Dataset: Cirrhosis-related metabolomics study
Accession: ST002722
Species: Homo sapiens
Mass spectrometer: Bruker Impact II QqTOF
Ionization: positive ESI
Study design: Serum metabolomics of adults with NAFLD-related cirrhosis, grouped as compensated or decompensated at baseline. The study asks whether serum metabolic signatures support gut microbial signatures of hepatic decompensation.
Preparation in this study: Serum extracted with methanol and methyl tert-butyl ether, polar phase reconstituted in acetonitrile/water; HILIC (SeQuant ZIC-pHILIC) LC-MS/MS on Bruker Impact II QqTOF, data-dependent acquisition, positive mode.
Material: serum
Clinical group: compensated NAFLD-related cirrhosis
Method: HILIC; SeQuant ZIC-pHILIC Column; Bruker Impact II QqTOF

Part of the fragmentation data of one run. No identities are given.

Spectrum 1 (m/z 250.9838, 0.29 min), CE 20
196.9637  44.6
223.9753  100.0
241.9868  69.4

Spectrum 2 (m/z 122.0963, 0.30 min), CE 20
122.0954  100.0

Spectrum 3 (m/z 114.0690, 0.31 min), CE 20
70.0650  100.0
114.0652  88.8

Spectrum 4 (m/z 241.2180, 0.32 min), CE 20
160.0956  100.0

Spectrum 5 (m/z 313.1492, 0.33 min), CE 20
91.0541  100.0
149.0218  29.9
311.2004  29.6

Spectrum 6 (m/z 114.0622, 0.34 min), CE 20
70.0647  100.0
114.0660  95.7

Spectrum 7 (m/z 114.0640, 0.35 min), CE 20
70.0652  100.0
114.0659  68.7

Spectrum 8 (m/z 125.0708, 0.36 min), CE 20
125.0709  100.0

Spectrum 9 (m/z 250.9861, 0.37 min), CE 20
196.9653  41.5
223.9758  100.0
241.9873  51.3
250.9872  32.1

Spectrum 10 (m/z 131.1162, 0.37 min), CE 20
86.0965  100.0

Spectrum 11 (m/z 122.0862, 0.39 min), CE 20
122.0955  100.0

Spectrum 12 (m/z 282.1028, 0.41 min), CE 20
73.0278  97.5
282.0993  100.0

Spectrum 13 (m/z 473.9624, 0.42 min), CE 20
473.9552  100.0

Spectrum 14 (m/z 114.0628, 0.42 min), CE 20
70.0650  100.0
114.0651  74.8

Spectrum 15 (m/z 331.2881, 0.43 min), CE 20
91.0543  100.0
149.0212  40.6

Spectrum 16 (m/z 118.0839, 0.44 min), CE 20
72.0804  100.0

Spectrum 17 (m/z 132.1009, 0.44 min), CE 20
86.0962  100.0

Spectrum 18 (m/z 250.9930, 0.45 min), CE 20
196.9635  52.1
223.9753  100.0
241.9867  82.3

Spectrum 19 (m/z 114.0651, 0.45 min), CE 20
70.0642  68.7
114.0665  100.0

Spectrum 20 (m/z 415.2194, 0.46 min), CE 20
119.0853  100.0
135.0795  32.3

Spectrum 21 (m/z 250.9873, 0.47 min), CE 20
196.9644  73.8
223.9751  100.0
241.9857  89.1
250.9859  50.5

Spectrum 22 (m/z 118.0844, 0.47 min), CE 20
72.0807  100.0

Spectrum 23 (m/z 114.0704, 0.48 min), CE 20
70.0650  100.0
114.0666  99.1

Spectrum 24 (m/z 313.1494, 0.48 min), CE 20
91.0538  100.0
149.0219  25.8
311.2033  24.8

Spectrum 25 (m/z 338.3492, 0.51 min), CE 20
90.0549  100.0

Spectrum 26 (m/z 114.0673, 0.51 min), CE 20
70.0648  100.0
114.0661  79.4

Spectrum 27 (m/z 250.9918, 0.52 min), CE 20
196.9645  62.1
223.9753  100.0
241.9864  92.5
250.9889  49.3

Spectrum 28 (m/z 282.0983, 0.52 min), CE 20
73.0282  80.2
282.1002  100.0

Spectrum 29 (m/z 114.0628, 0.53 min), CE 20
70.0648  100.0
114.0660  72.0

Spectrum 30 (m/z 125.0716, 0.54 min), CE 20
125.0696  100.0

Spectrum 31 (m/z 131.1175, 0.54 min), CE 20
86.0964  100.0
89.0710  23.1

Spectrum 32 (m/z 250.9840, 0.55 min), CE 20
196.9657  43.9
223.9752  100.0
241.9866  81.7
250.9845  51.8

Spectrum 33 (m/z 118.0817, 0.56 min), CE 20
72.0805  100.0

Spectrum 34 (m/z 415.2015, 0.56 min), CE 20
119.0849  100.0

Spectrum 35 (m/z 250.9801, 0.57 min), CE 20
196.9649  66.3
223.9759  100.0
241.9866  83.4

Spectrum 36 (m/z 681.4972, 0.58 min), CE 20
607.3925  15.3
663.4545  100.0
664.4550  46.2
665.4606  8.4

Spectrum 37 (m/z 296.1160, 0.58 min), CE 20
87.0442  100.0

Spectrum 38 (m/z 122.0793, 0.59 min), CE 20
122.0965  100.0

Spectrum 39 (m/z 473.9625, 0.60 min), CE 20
473.9570  100.0

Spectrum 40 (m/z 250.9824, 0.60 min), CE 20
196.9654  67.2
223.9759  87.6
241.9869  100.0

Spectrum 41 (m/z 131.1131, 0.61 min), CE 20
86.0963  100.0
89.0700  18.9

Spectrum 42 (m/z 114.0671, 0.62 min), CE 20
70.0649  100.0
114.0662  89.3

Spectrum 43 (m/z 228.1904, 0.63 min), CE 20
67.0533  61.0
95.0861  100.0
109.0995  59.8

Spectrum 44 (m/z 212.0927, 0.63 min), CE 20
212.0932  100.0

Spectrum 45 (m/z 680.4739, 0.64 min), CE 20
607.3826  14.8
608.3901  9.1
663.4553  100.0
664.4574  47.4
665.4611  9.6

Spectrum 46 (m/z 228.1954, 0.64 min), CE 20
95.0852  100.0

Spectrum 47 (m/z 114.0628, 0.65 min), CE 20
70.0654  100.0
114.0660  99.8

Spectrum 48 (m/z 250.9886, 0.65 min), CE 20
196.9639  60.3
223.9759  95.0
241.9865  100.0
250.9871  32.7

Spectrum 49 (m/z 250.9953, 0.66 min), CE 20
196.9648  66.1
223.9758  100.0
241.9860  81.0

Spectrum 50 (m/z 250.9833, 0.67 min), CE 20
196.9646  52.2
223.9750  100.0
241.9864  74.7
250.9861  44.0

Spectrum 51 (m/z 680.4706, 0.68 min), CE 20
607.3896  22.2
663.4551  100.0
664.4598  49.4
665.4656  11.7
